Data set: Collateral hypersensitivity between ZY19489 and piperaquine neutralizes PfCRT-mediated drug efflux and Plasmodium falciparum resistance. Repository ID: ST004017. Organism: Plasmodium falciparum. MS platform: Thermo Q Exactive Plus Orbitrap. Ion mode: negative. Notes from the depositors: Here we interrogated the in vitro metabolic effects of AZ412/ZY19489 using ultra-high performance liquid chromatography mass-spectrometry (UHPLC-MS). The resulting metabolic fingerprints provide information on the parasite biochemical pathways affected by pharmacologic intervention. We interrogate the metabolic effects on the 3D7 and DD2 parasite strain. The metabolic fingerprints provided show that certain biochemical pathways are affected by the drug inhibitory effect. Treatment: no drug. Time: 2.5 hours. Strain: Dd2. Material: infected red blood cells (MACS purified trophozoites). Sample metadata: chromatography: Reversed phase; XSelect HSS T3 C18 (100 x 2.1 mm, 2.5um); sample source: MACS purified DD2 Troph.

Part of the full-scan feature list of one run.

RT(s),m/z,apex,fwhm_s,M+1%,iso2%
838,194.030,1.5e5,14,-,-
838,217.035,7.3e4,13,-,-
839,382.101,4.0e5,5,15,-
839,265.083,1.9e5,5,14,-
839,218.031,1.4e5,14,-,-
839,219.028,1.1e5,13,-,-
839,179.015,9.8e4,9,-,-
839,151.023,9.3e4,32,-,-
839,242.176,1.0e5,15,-,-
840,153.016,3.8e5,14,-,-
840,152.019,2.8e5,15,-,-
840,357.156,1.2e5,7,18,-
840,273.002,1.0e5,5,-,-
841,147.030,6.2e5,5,5,-
841,782.040,2.2e5,5,22,-
841,297.135,1.7e5,7,21,-
841,186.077,1.1e5,6,-,-
841,386.017,7.8e4,4,-,-
841,372.903,5.8e5,18,-,-
841,273.073,1.4e5,4,-,-
841,130.944,1.2e5,40,-,-
841,246.956,1.0e5,4,-,-
841,388.868,1.0e5,19,-,-
841,450.982,9.0e4,6,-,-
841,159.030,8.6e4,6,-,-
841,558.065,8.3e4,5,-,-
841,199.007,7.2e4,8,-,-
842,177.040,2.0e5,5,-,-
842,115.004,1.7e5,5,-,-
842,259.057,9.2e4,3,-,-
842,270.171,2.5e5,7,15,-
842,274.882,2.1e5,6,-,-
842,417.163,2.0e5,6,20,-
842,526.860,7.3e4,7,-,-
842,268.132,7.0e4,6,-,-
843,174.973,4.4e5,2,-,-
843,724.832,1.9e5,13,-,-
843,210.041,1.8e5,5,-,-
843,202.949,1.7e5,6,-,-
843,189.040,1.5e5,6,-,-
843,339.992,1.5e5,10,32,-
843,209.013,1.3e5,5,-,-
843,174.948,1.3e5,6,-,-
843,224.024,1.2e5,5,-,-
843,117.019,1.1e5,8,-,-
843,642.896,8.8e4,5,-,-
843,625.858,8.5e4,11,-,-
843,378.913,7.9e4,6,-,-
844,254.104,2.5e5,7,13,-
844,290.968,2.3e5,6,-,-
844,368.936,2.2e5,7,-,-
844,533.874,1.6e5,7,-,-
844,466.932,1.5e5,5,-,-
844,593.127,1.4e5,5,-,-
844,191.056,1.3e5,9,-,-
844,224.998,1.2e5,5,-,-
844,564.832,8.3e4,15,-,-
844,534.871,5.7e5,7,-,-
844,690.918,4.7e5,6,10,-
844,548.867,4.4e5,17,-,-
844,214.969,4.0e5,9,-,-
844,357.910,3.9e5,6,-,-
844,199.957,3.3e5,10,-,-
844,614.867,3.3e5,7,-,-
844,710.835,2.2e5,9,-,-
844,915.358,1.8e5,6,-,-
844,450.882,1.5e5,6,-,-
844,966.796,1.2e5,5,-,-
844,553.340,1.1e5,6,-,-
844,213.972,1.1e5,11,-,-
844,951.903,1.1e5,7,-,-
844,174.627,1.0e5,8,-,-
844,542.857,9.9e4,6,-,-
844,152.986,9.1e4,7,-,-
844,740.796,7.0e4,9,-,-
845,209.986,5.1e5,6,-,-
845,790.832,4.1e5,6,15,-
845,127.576,4.0e5,9,-,-
845,712.879,3.4e5,5,-,-
845,827.376,2.1e5,6,-,-
845,305.069,1.5e5,6,-,-
845,168.981,1.3e5,6,-,-
845,866.882,1.1e5,6,-,-
845,801.823,1.0e5,9,-,-
845,377.968,9.0e4,6,-,-
845,546.943,9.0e4,4,-,-
845,795.846,8.4e4,3,-,-
845,651.412,7.9e4,8,-,-
845,121.356,7.7e4,6,-,-
845,706.842,7.1e4,5,-,-
845,579.797,2.8e5,10,-,-
845,378.965,2.6e5,6,-,-
845,538.864,2.3e5,6,-,-
845,368.999,1.9e5,7,-,-
845,739.394,1.9e5,5,-,-
845,755.761,1.5e5,8,-,-
845,285.019,1.1e5,6,-,-
845,544.964,1.1e5,6,-,-
846,726.808,6.3e5,6,-,-
846,211.981,2.4e5,8,-,-
846,626.846,2.4e5,6,-,-
846,902.772,1.4e5,6,-,-
846,714.829,1.4e5,7,-,-
846,282.953,1.4e5,9,-,-
846,713.840,1.1e5,9,-,-
846,703.352,8.6e4,6,-,-
846,284.911,6.9e4,7,-,-
846,802.810,9.7e4,5,-,-
846,350.990,8.0e4,8,-,-
846,244.010,7.8e4,5,-,-
847,308.979,1.3e5,6,-,-
847,184.982,1.2e5,6,-,-
847,484.943,1.0e5,6,-,-
847,174.946,8.5e4,8,-,-
847,174.986,8.1e4,6,-,-
848,174.981,2.6e5,5,-,-
848,174.939,3.2e5,2,-,-
848,174.972,2.7e5,3,-,-
848,350.871,9.1e4,5,-,-
848,174.927,8.6e4,7,-,-
849,403.832,6.7e5,25,-,-
849,189.077,4.2e5,8,12,-
849,264.952,1.7e5,8,-,-
849,839.051,1.6e5,5,-,-
849,166.015,1.1e5,6,-,-
849,288.910,8.2e4,7,-,-
849,477.338,7.4e4,7,-,-
849,174.933,1.8e5,9,-,-
850,663.087,2.6e5,6,23,-
850,187.061,1.4e5,22,-,-
850,132.995,1.1e5,8,-,-
850,161.009,7.3e4,7,-,-
851,918.033,3.0e5,6,26,10
851,198.077,1.4e5,6,-,-
851,588.075,1.1e5,5,-,-
851,202.036,8.0e4,6,-,-
852,270.135,7.3e4,9,-,-
852,136.077,2.3e5,17,9,-
852,166.975,1.8e5,7,-,-
852,174.981,1.3e5,16,-,-
853,139.040,1.7e5,6,-,-
853,250.973,8.1e4,5,-,-
854,196.939,6.0e5,67,-,-
854,496.943,3.5e5,5,8,-
854,578.959,2.6e5,5,11,-
854,617.982,1.3e5,6,-,-
854,284.223,1.0e5,12,-,-
854,672.907,7.5e4,5,-,-
855,442.018,3.9e5,5,11,-
855,275.018,3.4e5,5,7,-
855,174.942,1.1e5,8,-,-
855,450.982,7.7e4,5,-,-
856,232.046,2.7e5,5,-,-
856,256.960,1.4e5,66,-,-
856,188.093,1.1e5,10,-,-
856,172.062,9.1e4,8,-,-
856,174.961,2.5e5,7,-,-
856,282.953,2.3e5,7,-,-
856,130.051,1.2e5,13,-,-
856,372.985,7.3e4,4,-,-
857,159.066,3.3e5,22,-,-
857,266.958,1.9e5,5,-,-
858,168.991,1.8e5,5,-,-
859,624.853,2.5e5,6,-,-
859,177.040,2.5e5,8,-,-
859,248.023,1.9e5,5,-,-
859,184.974,1.7e5,7,-,-
859,470.870,1.4e5,8,-,-
859,217.016,1.3e5,13,-,-
859,202.998,1.2e5,12,-,-
859,204.994,1.1e5,10,-,-
859,370.892,3.6e5,5,-,-
859,140.967,2.3e5,7,-,-
859,195.927,1.9e5,6,-,-
859,175.024,1.2e5,5,-,-
859,546.856,1.1e5,5,-,-
859,176.917,1.0e5,6,-,-
859,216.909,9.4e4,5,-,-
859,392.874,8.5e4,5,-,-
859,203.998,8.3e4,7,-,-
859,196.885,7.1e4,7,-,-
860,294.906,2.4e5,8,-,-
860,131.994,1.9e5,6,-,-
860,142.963,1.1e5,8,-,-
860,194.923,9.0e4,5,-,-
861,202.002,9.1e4,13,-,-
861,183.978,7.2e4,7,-,-
861,284.114,1.1e5,5,-,-
861,558.065,1.0e5,6,24,-
862,344.030,2.0e5,4,-,-
863,199.061,1.9e5,8,-,-
864,176.936,4.3e5,7,-,-
864,352.900,1.8e5,6,-,-
864,228.052,7.8e4,6,-,-
864,303.084,7.5e4,10,-,-
864,396.037,2.1e5,4,-,-
865,338.989,5.9e5,8,8,-
865,137.061,9.5e4,11,-,-
865,219.563,8.2e4,7,-,-
865,474.034,3.7e5,6,11,-
